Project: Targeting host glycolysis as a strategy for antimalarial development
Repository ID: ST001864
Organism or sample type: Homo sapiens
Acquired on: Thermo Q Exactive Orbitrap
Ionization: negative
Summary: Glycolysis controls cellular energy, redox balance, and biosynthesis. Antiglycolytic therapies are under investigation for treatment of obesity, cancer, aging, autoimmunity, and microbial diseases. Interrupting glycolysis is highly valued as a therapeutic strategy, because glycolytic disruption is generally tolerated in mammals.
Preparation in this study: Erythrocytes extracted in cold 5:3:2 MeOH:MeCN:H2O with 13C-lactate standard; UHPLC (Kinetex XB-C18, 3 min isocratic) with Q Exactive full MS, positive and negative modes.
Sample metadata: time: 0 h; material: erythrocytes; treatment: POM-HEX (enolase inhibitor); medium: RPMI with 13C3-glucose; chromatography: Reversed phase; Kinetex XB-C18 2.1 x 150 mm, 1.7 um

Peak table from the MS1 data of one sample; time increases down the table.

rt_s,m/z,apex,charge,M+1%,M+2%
53,157.097,9.8e3,-,-,-
54,142.974,7.9e3,-,-,-
54,305.023,7.9e3,-,-,-
55,143.008,9.0e3,-,-,-
55,205.072,7.6e3,-,-,-
55,69.009,7.3e3,-,-,-
55,197.056,7.0e3,-,-,-
55,90.922,6.7e3,-,-,-
56,167.056,8.0e3,-,-,-
56,89.924,7.8e3,-,-,-
56,211.133,7.5e3,-,-,-
56,188.030,7.2e3,-,-,-
57,141.054,8.9e3,-,-,-
57,213.149,8.2e3,-,-,-
57,318.974,8.2e3,-,-,-
57,307.080,7.8e3,-,-,-
58,207.105,6.7e3,-,-,-
58,118.968,6.6e3,-,-,-
58,165.055,7.4e3,-,-,-
59,125.023,8.0e3,-,-,-
59,63.991,7.2e3,-,-,-
59,83.049,6.5e3,-,-,-
60,187.133,9.6e3,-,-,-
60,134.895,9.3e3,-,-,-
60,61.988,8.9e3,-,-,-
60,242.220,8.9e3,-,-,-
60,157.011,8.6e3,-,-,-
60,94.039,8.2e3,-,-,-
60,162.103,7.7e3,-,-,-
60,223.118,7.1e3,-,-,-
60,91.930,7.1e3,-,-,-
60,163.039,6.7e3,-,-,-
61,142.086,9.7e3,-,-,-
61,159.065,9.5e3,-,-,-
61,143.990,8.7e3,-,-,-
61,149.023,8.4e3,-,-,-
61,208.109,8.0e3,-,-,-
61,179.082,7.7e3,-,-,-
61,140.082,6.8e3,-,-,-
62,102.063,8.3e3,-,-,-
62,86.000,8.5e3,-,-,-
62,131.008,7.3e3,-,-,-
63,222.120,6.3e3,-,-,-
89,198.918,1.1e4,-,-,-
90,61.988,1.1e4,-,-,-
93,187.072,9.8e3,-,-,-
95,194.981,1.0e4,-,-,-
97,130.040,1.0e4,-,-,-
97,142.995,9.5e3,-,-,-
99,118.968,9.6e3,-,-,-
99,196.072,9.3e3,-,-,-
99,100.984,8.8e3,-,-,-
100,200.173,1.0e4,-,-,-
100,235.995,1.0e4,-,-,-
102,162.055,1.1e4,-,-,-
102,225.062,9.2e3,-,-,-
103,150.947,9.4e3,-,-,-
103,207.967,9.4e3,-,-,-
104,155.070,9.2e3,-,-,-
105,195.077,9.0e3,-,-,-
105,109.998,7.7e3,-,-,-
105,118.050,9.4e3,-,-,-
105,143.081,8.4e3,-,-,-
106,141.010,8.0e3,-,-,-
107,172.072,7.3e3,-,-,-
108,109.022,8.3e3,-,-,-
109,123.044,9.6e3,-,-,-
112,207.967,9.8e3,-,-,-
112,165.029,9.0e3,-,-,-
112,225.088,9.0e3,-,-,-
112,164.034,8.6e3,-,-,-
112,149.023,7.0e3,-,-,-
113,167.081,9.1e3,-,-,-
113,142.086,8.4e3,-,-,-
113,208.072,8.1e3,-,-,-
114,172.957,8.3e3,-,-,-
115,237.116,1.0e4,-,-,-
115,150.947,9.7e3,-,-,-
115,157.011,8.6e3,-,-,-
116,194.937,9.8e3,-,-,-
116,260.104,9.6e3,-,-,-
116,143.081,9.3e3,-,-,-
116,264.160,8.3e3,-,-,-
116,119.008,8.1e3,-,-,-
116,184.985,7.1e3,-,-,-
116,98.043,1.0e4,-,-,-
116,88.011,8.4e3,-,-,-
116,142.013,8.0e3,-,-,-
117,233.867,8.2e3,-,-,-
118,139.022,7.6e3,-,-,-
119,118.950,9.8e3,-,-,-
119,87.035,6.6e3,-,-,-
119,232.997,1.1e4,-,-,-
119,151.951,1.0e4,-,-,-
119,109.998,9.9e3,-,-,-
119,152.070,9.7e3,-,-,-
119,127.998,8.6e3,-,-,-
119,118.931,8.4e3,-,-,-
121,65.957,1.0e4,-,-,-
121,157.970,9.5e3,-,-,-
121,172.097,8.0e3,-,-,-
121,163.050,7.8e3,-,-,-
121,153.041,7.3e3,-,-,-
122,164.034,9.0e3,-,-,-
123,109.022,9.5e3,-,-,-
123,223.118,9.1e3,-,-,-
123,207.105,8.4e3,-,-,-
124,147.967,9.4e3,-,-,-
124,123.030,7.2e3,-,-,-
125,267.066,8.5e3,-,-,-
125,218.958,7.7e3,-,-,-
125,173.056,6.9e3,-,-,-
125,201.113,6.8e3,-,-,-
126,211.133,8.8e3,-,-,-
126,149.023,8.7e3,-,-,-
126,225.062,7.8e3,-,-,-
126,185.056,6.6e3,-,-,-
128,203.082,7.4e3,-,-,-
129,195.077,9.5e3,-,-,-
129,61.988,8.6e3,-,-,-
129,165.055,7.8e3,-,-,-
129,168.029,7.7e3,-,-,-
129,183.040,7.4e3,-,-,-
129,178.050,6.3e3,-,-,-
130,165.029,6.8e3,-,-,-
130,94.040,6.8e3,-,-,-
130,174.946,8.4e3,-,-,-
132,155.070,9.5e3,-,-,-
132,169.122,9.3e3,-,-,-
132,137.054,8.4e3,-,-,-
133,89.924,7.8e3,-,-,-
133,173.056,7.5e3,-,-,-
133,189.979,7.2e3,-,-,-
134,103.030,9.4e3,-,-,-
134,184.035,8.9e3,-,-,-
134,264.160,8.5e3,-,-,-
137,196.061,1.0e4,-,-,-
137,198.051,9.3e3,-,-,-
137,80.000,8.9e3,-,-,-
137,141.054,7.8e3,-,-,-
137,124.003,6.8e3,-,-,-
137,393.963,9.0e3,-,-,-
137,186.051,7.4e3,-,-,-
138,163.039,8.4e3,-,-,-
138,167.056,8.0e3,-,-,-
138,148.039,7.8e3,-,-,-
138,203.082,7.4e3,-,-,-
138,130.058,6.2e3,-,-,-
139,195.051,6.8e3,-,-,-
140,138.038,8.8e3,-,-,-
140,142.013,8.2e3,-,-,-
141,169.122,9.1e3,-,-,-
141,172.097,9.0e3,-,-,-
141,142.086,7.1e3,-,-,-
142,328.058,8.8e3,-,-,-
142,202.029,7.7e3,-,-,-
142,108.055,7.4e3,-,-,-
144,179.082,7.0e3,-,-,-
144,183.138,7.0e3,-,-,-
144,207.105,6.6e3,-,-,-
147,225.062,1.1e4,-,-,-
147,219.007,8.4e3,-,-,-
147,270.943,7.9e3,-,-,-
147,141.054,6.9e3,-,-,-
148,218.958,7.1e3,-,-,-
148,195.051,7.4e3,-,-,-
149,130.094,7.1e3,-,-,-
152,168.029,6.4e3,-,-,-
152,115.030,1.0e4,-,-,-
152,167.056,1.0e4,-,-,-
152,151.061,9.6e3,-,-,-
152,127.998,8.8e3,-,-,-
152,73.039,8.8e3,-,-,-
152,209.067,8.3e3,-,-,-
152,115.022,7.7e3,-,-,-
152,63.991,7.3e3,-,-,-
153,131.089,9.3e3,-,-,-
153,157.011,8.1e3,-,-,-
153,183.138,7.9e3,-,-,-
153,204.026,7.6e3,-,-,-
153,165.055,7.2e3,-,-,-
154,305.023,9.2e3,-,-,-
154,118.049,8.4e3,-,-,-
155,213.149,8.8e3,-,-,-
155,223.118,8.4e3,-,-,-
155,140.082,7.8e3,-,-,-
155,238.119,7.7e3,-,-,-
156,173.081,9.6e3,-,-,-
156,260.104,7.8e3,-,-,-
156,124.002,7.7e3,-,-,-
157,242.220,8.7e3,-,-,-
160,121.050,8.0e3,-,-,-
160,185.081,1.1e4,-,-,-
160,143.009,8.5e3,-,-,-
160,318.974,8.5e3,-,-,-
160,118.968,7.8e3,-,-,-
160,139.022,7.5e3,-,-,-
161,187.133,1.1e4,-,-,-
161,210.060,9.7e3,-,-,-
161,141.054,8.5e3,-,-,-
